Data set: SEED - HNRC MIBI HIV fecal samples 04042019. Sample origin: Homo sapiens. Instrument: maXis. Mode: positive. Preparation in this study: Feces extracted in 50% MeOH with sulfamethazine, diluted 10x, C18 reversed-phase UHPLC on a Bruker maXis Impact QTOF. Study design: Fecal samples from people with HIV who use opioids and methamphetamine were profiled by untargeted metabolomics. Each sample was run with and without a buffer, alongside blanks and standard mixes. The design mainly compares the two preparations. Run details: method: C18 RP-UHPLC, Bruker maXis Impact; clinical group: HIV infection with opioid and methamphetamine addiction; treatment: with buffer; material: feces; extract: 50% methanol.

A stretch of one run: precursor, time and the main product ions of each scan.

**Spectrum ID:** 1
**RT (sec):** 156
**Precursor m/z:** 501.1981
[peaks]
[501.1971,100] / [393.2088,31] / [307.0829,20] / [413.1435,11] / [351.1099,9] / [261.1265,7] /
[349.1845,7] / [369.1226,6] / [395.1340,6] / [325.0954,6] / [305.1584,5] / [394.2158,5] /
[287.1515,4] / [217.1056,4] / [263.0529,4] / [331.1718,4] / [350.1999,3] / [326.0953,3] /
[457.1508,3] / [371.1096,3]

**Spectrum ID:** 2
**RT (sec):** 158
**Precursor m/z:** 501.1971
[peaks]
[501.1974,100] / [393.2089,59] / [307.0820,17] / [369.1192,13] / [351.1089,11] / [305.1582,10] /
[349.1829,9] / [394.2094,8] / [395.1324,7] / [325.0926,6] / [413.1501,6] / [217.1034,5] /
[308.0872,4] / [350.1843,4] / [375.1967,4] / [331.1660,4] / [457.1747,3] / [439.1578,3] /
[263.0570,3] / [243.1208,2]

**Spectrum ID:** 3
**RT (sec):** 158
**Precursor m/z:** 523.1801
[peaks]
[523.1797,100] / [504.2037,1]

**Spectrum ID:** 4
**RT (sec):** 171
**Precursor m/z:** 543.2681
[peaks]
[279.1343,100] / [110.0720,44] / [195.0885,27] / [439.1529,24] / [510.1939,20] / [70.0656,18] /
[280.1376,16] / [336.2030,14] / [167.0940,8] / [324.1315,8] / [482.1965,7] / [237.1323,6] /
[171.1526,6] / [196.0892,6] / [538.2204,5] / [393.2231,5] / [318.1910,5] / [133.0857,5] /
[306.1221,5] / [337.2091,5] / [72.0822,5] / [296.1345,5] / [182.0789,4] / [281.1406,4] /
[223.0896,4] / [440.1607,4] / [423.2102,4] / [166.0584,3]

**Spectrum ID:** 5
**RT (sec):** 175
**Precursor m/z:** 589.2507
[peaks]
[589.2499,100] / [481.2576,25] / [351.1102,10] / [307.0815,9] / [482.2615,7] / [325.0970,6] /
[413.1507,6] / [331.1734,5] / [305.1602,5] / [369.1231,5] / [437.2393,4] / [349.1774,3] /
[457.1666,3] / [281.0637,3] / [393.2082,3] / [201.1258,3] / [350.1786,3] / [545.2253,2] /
[370.1174,2] / [243.1216,2] / [439.1651,2]

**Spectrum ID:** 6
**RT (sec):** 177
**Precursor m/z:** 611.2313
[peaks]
[611.2316,100] / [591.2538,6] / [136.0773,4] / [173.1301,4]

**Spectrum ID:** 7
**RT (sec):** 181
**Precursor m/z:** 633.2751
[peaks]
[633.2743,100] / [525.2870,18] / [307.0835,10] / [351.1064,8] / [413.1469,6] / [375.1980,5] /
[393.2036,5] / [369.1188,5] / [325.0881,4] / [241.0746,4] / [132.9880,4] / [481.2635,3] /
[457.1711,3] / [526.2832,3] / [281.0659,3] / [349.1850,2] / [187.1084,2]

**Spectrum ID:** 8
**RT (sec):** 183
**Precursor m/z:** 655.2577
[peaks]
[655.2603,100] / [635.2836,13] / [622.0248,4] / [136.0773,4]

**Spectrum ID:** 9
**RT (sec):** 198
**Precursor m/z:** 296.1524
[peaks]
[100.9950,100] / [158.9276,100]

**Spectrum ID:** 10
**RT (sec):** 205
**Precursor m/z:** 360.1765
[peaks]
[86.0961,100] / [331.1783,64] / [303.1371,52] / [202.1060,50] / [199.1799,47] / [102.0934,45]

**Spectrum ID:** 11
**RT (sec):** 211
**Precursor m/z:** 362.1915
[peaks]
[362.1906,100] / [89.0601,35] / [133.0860,27] / [177.1124,19] / [359.6866,12] / [233.0702,8] /
[277.0974,6] / [221.1408,5] / [144.0771,5] / [217.1077,4] / [360.1830,4] / [189.0447,4] /
[303.1441,4] / [337.6748,3] / [347.1675,3] / [278.0994,3] / [331.1765,3] / [243.1226,3] /
[166.0926,3] / [338.1717,2] / [131.0722,2] / [174.0736,2] / [261.1338,2] / [197.0879,2] /
[145.0167,2]

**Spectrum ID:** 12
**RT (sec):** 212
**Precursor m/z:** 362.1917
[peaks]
[362.1895,100] / [89.0598,68] / [133.0860,37] / [177.1118,13] / [189.0437,13] / [331.1693,10] /
[145.0171,8] / [359.6859,8] / [233.0690,8] / [90.0623,5] / [347.1698,5] / [146.0204,5] /
[207.0527,5] / [221.1388,4] / [277.0994,4] / [287.1483,4] / [360.2634,4] / [251.0833,4] /
[360.1841,3] / [260.0901,3] / [199.0943,3] / [163.0282,3] / [243.1167,3] / [315.1679,3]

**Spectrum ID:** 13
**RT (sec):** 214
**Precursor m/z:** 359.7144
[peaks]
[89.0602,100] / [133.0849,53] / [177.1106,31] / [189.0452,21] / [277.0936,16] / [331.1726,15] /
[161.0612,14] / [337.1662,13] / [123.0301,12]

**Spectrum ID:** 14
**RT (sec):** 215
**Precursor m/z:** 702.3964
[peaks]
[702.3990,100] / [644.0104,38] / [129.1033,18] / [86.0979,13] / [455.1066,10] / [685.9602,10]

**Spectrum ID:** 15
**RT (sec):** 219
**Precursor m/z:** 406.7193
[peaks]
[406.7193,100] / [89.0600,31] / [133.0859,25] / [177.1121,16] / [144.0768,6] / [404.2150,5] /
[178.1155,4] / [134.0900,4] / [87.0455,3] / [403.7110,3] / [287.1469,3] / [221.1392,3] /
[131.0704,3] / [199.0917,3] / [217.1037,2] / [331.1717,2] / [90.0634,2] / [277.0996,2] /
[166.0884,2] / [375.1985,2] / [303.1412,2] / [233.0688,2] / [391.1934,1] / [207.0548,1]

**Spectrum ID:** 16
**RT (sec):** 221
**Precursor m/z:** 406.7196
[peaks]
[406.7198,100] / [89.0590,46] / [133.0853,42] / [177.1127,12] / [155.1011,8] / [80.0571,7] /
[144.0774,6] / [221.1363,5] / [134.0901,4] / [111.0777,4] / [331.1816,4]

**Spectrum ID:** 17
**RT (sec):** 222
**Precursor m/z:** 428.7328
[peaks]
[428.7322,100] / [133.0858,28] / [89.0598,24] / [177.1124,17] / [144.0781,7] / [221.1381,6] /
[425.7245,4] / [166.0898,4] / [426.2245,4] / [134.0886,2] / [90.0642,2] / [178.1172,2] /
[131.0691,2] / [347.1672,2] / [199.0950,2] / [287.1466,2] / [331.1720,1] / [217.1058,1] /
[426.7272,1] / [375.1960,1] / [243.1189,1]

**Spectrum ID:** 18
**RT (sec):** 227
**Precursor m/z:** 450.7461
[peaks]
[450.7453,100] / [133.0861,28] / [177.1119,23] / [89.0599,22] / [144.0775,11] / [447.7376,6] /
[448.2328,4] / [166.0916,3] / [221.1379,3] / [124.0792,3] / [134.0884,3] / [287.1469,2] /
[90.0626,2] / [375.1990,2] / [102.0670,2] / [448.7373,2] / [305.1577,2] / [331.1721,2] /
[347.1666,2] / [419.2219,2] / [178.1143,2] / [199.0937,2] / [435.2182,2] / [189.0438,1] /
[425.7269,1]

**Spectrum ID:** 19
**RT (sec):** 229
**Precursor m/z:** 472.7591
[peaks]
[472.7588,100] / [133.0862,19] / [89.0604,16] / [177.1127,12] / [144.0774,8] / [469.7508,5] /
[221.1385,4] / [166.0904,3] / [470.2520,3] / [178.1171,2] / [134.0900,2] / [375.1994,1] /
[131.0704,1] / [199.0948,1]

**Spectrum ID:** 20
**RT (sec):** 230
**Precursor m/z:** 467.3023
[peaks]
[133.0862,100] / [89.0600,78] / [177.1120,47] / [344.1747,35] / [144.0773,22] / [221.1387,15] /
[166.0904,11] / [134.0901,9] / [87.0452,9] / [124.0805,7] / [102.0679,6] / [233.0700,6] /
[447.2351,6] / [343.1674,5] / [155.0988,5] / [131.0708,5] / [345.1774,5] / [73.0286,5] /
[90.0633,4] / [277.0968,4] / [189.0433,4] / [178.1174,4] / [285.1597,4] / [262.1256,3] /
[265.1644,3] / [375.2029,3]

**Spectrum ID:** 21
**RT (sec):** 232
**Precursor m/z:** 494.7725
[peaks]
[494.7716,100] / [133.0860,14] / [89.0598,11] / [177.1126,11] / [144.0773,8] / [491.7633,4] /
[166.0902,3] / [221.1389,3] / [134.0898,2] / [492.2672,2] / [178.1156,1] / [188.1033,1]

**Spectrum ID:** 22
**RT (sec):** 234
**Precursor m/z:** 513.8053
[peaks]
[133.0860,100] / [89.0598,74] / [177.1124,53] / [144.0769,27] / [166.0903,15] / [221.1391,13] /
[102.0670,10] / [124.0804,9] / [134.0894,8] / [155.0988,5] / [87.0441,5] / [80.0547,5] /
[265.1640,5] / [178.1156,4] / [90.0637,4] / [131.0711,4] / [233.0705,4] / [479.2483,4] /
[188.1031,4] / [175.0960,3] / [73.0286,3] / [435.2186,3]

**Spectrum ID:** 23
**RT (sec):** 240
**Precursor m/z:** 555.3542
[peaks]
[133.0859,100] / [89.0600,61] / [177.1124,54] / [144.0775,30] / [166.0902,22] / [221.1381,19] /
[102.0677,10] / [155.0989,8] / [124.0806,8] / [188.1027,8] / [131.0701,6] / [134.0886,5] /
[265.1650,5] / [178.1150,5] / [87.0442,4] / [90.0644,4] / [175.0971,4] / [146.0925,4] /
[419.2285,4] / [80.0541,3] / [122.0644,3]

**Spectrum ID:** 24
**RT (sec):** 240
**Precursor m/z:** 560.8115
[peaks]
[560.8104,100] / [133.0860,15] / [89.0599,12] / [177.1120,9] / [144.0774,8] / [166.0896,5] /
[557.8033,3] / [221.1383,2] / [188.1046,2] / [558.3030,1] / [134.0891,1] / [557.2991,1] /
[265.1650,1] / [435.2202,1]

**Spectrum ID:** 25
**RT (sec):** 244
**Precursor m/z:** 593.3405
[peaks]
[344.1728,100] / [343.1656,62] / [593.3329,41] / [345.1768,23] / [468.2495,20] / [469.2553,19] /
[133.0860,11] / [89.0596,7] / [591.3173,6] / [177.1126,6] / [470.2586,5]

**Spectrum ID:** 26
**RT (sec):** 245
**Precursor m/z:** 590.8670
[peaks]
[344.1732,100] / [343.1661,65] / [468.2491,24] / [469.2556,20] / [345.1767,15] / [133.0861,11] /
[89.0597,6] / [177.1119,5] / [470.2599,3]

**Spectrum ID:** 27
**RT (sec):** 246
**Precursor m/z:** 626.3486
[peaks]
[626.3488,100] / [133.0860,11] / [144.0770,8] / [623.0323,8] / [89.0599,7] / [177.1123,7] /
[166.0897,5] / [623.3416,3] / [188.1038,3] / [221.1385,3] / [624.0331,2] / [623.8398,1] /
[134.0891,1] / [210.1172,1] / [624.3404,1] / [122.0633,1] / [178.1154,1] / [265.1660,1] /
[523.2732,1] / [569.3123,1] / [131.0701,1] / [175.0964,1] / [222.1436,1] / [331.1720,1] /
[611.3270,1]

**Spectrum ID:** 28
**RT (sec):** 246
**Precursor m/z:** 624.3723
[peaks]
[622.0283,100] / [133.0861,15] / [540.0071,10] / [89.0600,10] / [177.1124,9] / [144.0776,6] /
[477.9885,4] / [166.0904,4] / [558.0167,4]

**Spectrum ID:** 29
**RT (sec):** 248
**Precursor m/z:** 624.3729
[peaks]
[622.0289,100] / [540.0063,12] / [133.0856,9] / [89.0600,5] / [177.1122,4] / [477.9880,4]

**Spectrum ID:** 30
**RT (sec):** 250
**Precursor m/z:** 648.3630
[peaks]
[648.3615,100] / [133.0857,32] / [177.1134,17] / [89.0596,16] / [144.0774,9] / [166.0905,5] /
[221.1387,4] / [645.3438,3] / [188.1031,2] / [155.0978,2] / [102.0682,2] / [124.0804,2] /
[134.0889,2] / [117.0903,2] / [645.8578,2] / [90.0629,2] / [111.0733,2] / [80.0528,1] /
[613.3408,1] / [265.1643,1] / [87.0457,1] / [232.1283,1] / [646.3578,1] / [178.1169,1] /
[222.1390,1]

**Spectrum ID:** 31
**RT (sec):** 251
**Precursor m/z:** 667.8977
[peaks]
[133.0855,100] / [89.0597,46] / [177.1125,46] / [144.0774,27] / [166.0906,21] / [221.1364,12] /
[155.0987,11] / [188.1041,8] / [102.0667,6] / [131.0703,6] / [117.0890,6] / [175.0946,6] /
[168.1047,5] / [124.0798,4] / [622.0260,4] / [199.1233,4] / [87.0441,3] / [178.1135,3] /
[134.0886,3] / [243.1188,3] / [287.1473,3]

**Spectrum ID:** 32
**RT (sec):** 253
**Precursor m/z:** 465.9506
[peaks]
[89.0600,100] / [133.0859,80] / [144.0771,69] / [177.1114,55] / [166.0920,32] / [221.1377,26] /
[233.0711,18] / [87.0462,15] / [131.0729,12] / [199.0885,12] / [174.0736,12] / [347.1653,12] /
[124.0811,11] / [306.1546,11]

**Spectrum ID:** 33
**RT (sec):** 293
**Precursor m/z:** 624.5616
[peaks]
[622.0283,100] / [623.0315,18] / [540.0054,10] / [477.9886,4] / [558.0165,3]

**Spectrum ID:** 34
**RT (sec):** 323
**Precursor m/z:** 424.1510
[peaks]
[424.1502,100] / [183.0924,11] / [144.0551,8] / [396.1577,5] / [209.0701,4] / [186.0776,3]

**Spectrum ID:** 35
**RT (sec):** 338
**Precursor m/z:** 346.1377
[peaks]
[136.9222,100] / [154.9330,41] / [172.9440,12] / [305.1132,11] / [138.9194,7] / [323.1245,4] /
[156.9286,3]

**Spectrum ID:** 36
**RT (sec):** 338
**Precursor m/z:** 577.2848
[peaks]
[311.1283,100] / [142.9392,20] / [312.1314,15] / [313.1262,7]

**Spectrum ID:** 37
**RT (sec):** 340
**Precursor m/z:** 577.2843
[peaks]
[311.1280,100] / [142.9394,23] / [312.1312,13] / [313.1262,4]

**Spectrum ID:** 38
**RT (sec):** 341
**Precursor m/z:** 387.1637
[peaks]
[136.9222,100] / [154.9326,47] / [305.1113,25] / [323.1202,18] / [172.9444,11] / [341.1291,9] /
[138.9215,5] / [306.1141,4] / [359.1465,4] / [156.9316,3] / [192.8813,3] / [225.1549,3] /
[272.8353,3]

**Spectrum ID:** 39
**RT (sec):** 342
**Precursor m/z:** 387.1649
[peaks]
[136.9223,100] / [154.9336,44] / [305.1114,25] / [323.1196,16] / [172.9437,14] / [341.1341,12] /
[192.8803,5] / [138.9182,4] / [190.9573,3]

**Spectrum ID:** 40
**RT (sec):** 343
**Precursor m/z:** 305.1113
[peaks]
[136.9226,100] / [154.9327,27] / [172.9459,12] / [138.9202,6] / [223.1395,4] / [243.1610,3] /
[261.1719,3]

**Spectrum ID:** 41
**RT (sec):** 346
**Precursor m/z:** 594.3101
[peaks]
[311.1287,100] / [142.9394,19] / [312.1318,11] / [256.8721,4] / [313.1254,3]

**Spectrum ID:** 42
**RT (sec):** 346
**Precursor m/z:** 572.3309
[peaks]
[311.1285,100] / [289.1465,60] / [120.9571,38] / [142.9396,20] / [522.3165,12] / [290.1547,8] /
[259.2096,7] / [522.8100,5] / [133.0872,4] / [173.1014,4] / [323.1207,4] / [569.3247,4] /
[136.9232,3] / [154.9337,3] / [177.1140,3]

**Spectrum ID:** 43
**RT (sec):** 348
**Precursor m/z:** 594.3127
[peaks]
[311.1290,100] / [142.9400,19] / [312.1314,12] / [256.8746,4] / [544.3265,3]

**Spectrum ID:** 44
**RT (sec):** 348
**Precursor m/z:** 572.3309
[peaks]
[311.1288,100] / [289.1467,47] / [120.9568,30] / [142.9403,22] / [522.3099,17] / [290.1493,10] /
[522.8166,5]

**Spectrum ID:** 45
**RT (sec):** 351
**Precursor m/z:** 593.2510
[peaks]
[311.1288,100] / [312.1320,16] / [142.9403,13] / [544.3234,7] / [544.8274,5] / [256.8718,5] /
[274.8856,4] / [313.1262,3] / [329.1403,3]

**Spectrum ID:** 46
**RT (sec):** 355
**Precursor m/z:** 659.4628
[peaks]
[357.2830,100] / [358.2865,30] / [311.1305,18] / [355.2657,11] / [610.3646,9] / [339.2697,8] /
[337.2588,7] / [221.1551,6] / [247.1713,4] / [195.1405,4] / [359.2906,4] / [373.2776,4] /
[610.8674,4] / [217.1980,4] / [207.1423,4] / [121.1028,4] / [147.1192,3] / [163.1514,3] /
[340.2758,3] / [321.2581,3] / [215.1837,3] / [243.2147,3] / [229.1946,3]

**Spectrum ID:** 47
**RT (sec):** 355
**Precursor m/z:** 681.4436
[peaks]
[415.2861,100] / [416.2887,26] / [413.2720,11] / [433.2952,8] / [632.3871,8] / [632.8838,6] /
[414.2754,4] / [89.0612,4] / [133.0867,4]

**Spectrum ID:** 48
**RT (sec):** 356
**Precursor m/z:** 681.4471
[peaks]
[415.2872,100] / [416.2899,28] / [413.2716,12] / [632.3765,8] / [417.2930,7] / [133.0883,5] /
[433.2968,5] / [632.8895,4] / [311.1326,3] / [633.3822,3]

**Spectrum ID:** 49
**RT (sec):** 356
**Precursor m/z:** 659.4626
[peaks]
[357.2827,100] / [311.1306,26] / [358.2855,22] / [339.2733,14] / [355.2714,7] / [215.1823,6] /
[243.2150,6] / [312.1348,6] / [610.3629,6] / [247.1722,5] / [181.1231,5] / [195.1397,5] /
[359.2917,5] / [261.1895,5] / [133.0881,5] / [447.0468,4] / [321.2636,4] / [163.1500,4] /
[161.1340,4] / [337.2502,4] / [147.1203,3] / [177.1160,3] / [221.1528,3] / [581.3731,3] /
[657.3770,3] / [465.0572,3] / [275.2038,3] / [189.1642,3]

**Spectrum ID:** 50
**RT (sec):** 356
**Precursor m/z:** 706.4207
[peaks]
[311.1293,100] / [706.4210,23] / [365.2434,23] / [313.1285,10] / [312.1349,8] / [276.1912,6] /
[654.3859,6] / [655.4007,5] / [133.0860,5] / [177.1116,4] / [142.9388,4] / [703.4213,4]

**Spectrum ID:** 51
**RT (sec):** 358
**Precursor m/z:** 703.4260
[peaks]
[311.1299,100] / [312.1307,30] / [559.3327,7] / [384.3395,7] / [625.3931,6] / [133.0857,6] /
[465.0533,6] / [313.1279,6] / [651.2123,5] / [278.8546,5] / [655.4017,4] / [87.0447,4] /
[142.9398,4] / [654.8883,4] / [419.2654,4] / [684.3922,4] / [700.4351,4]
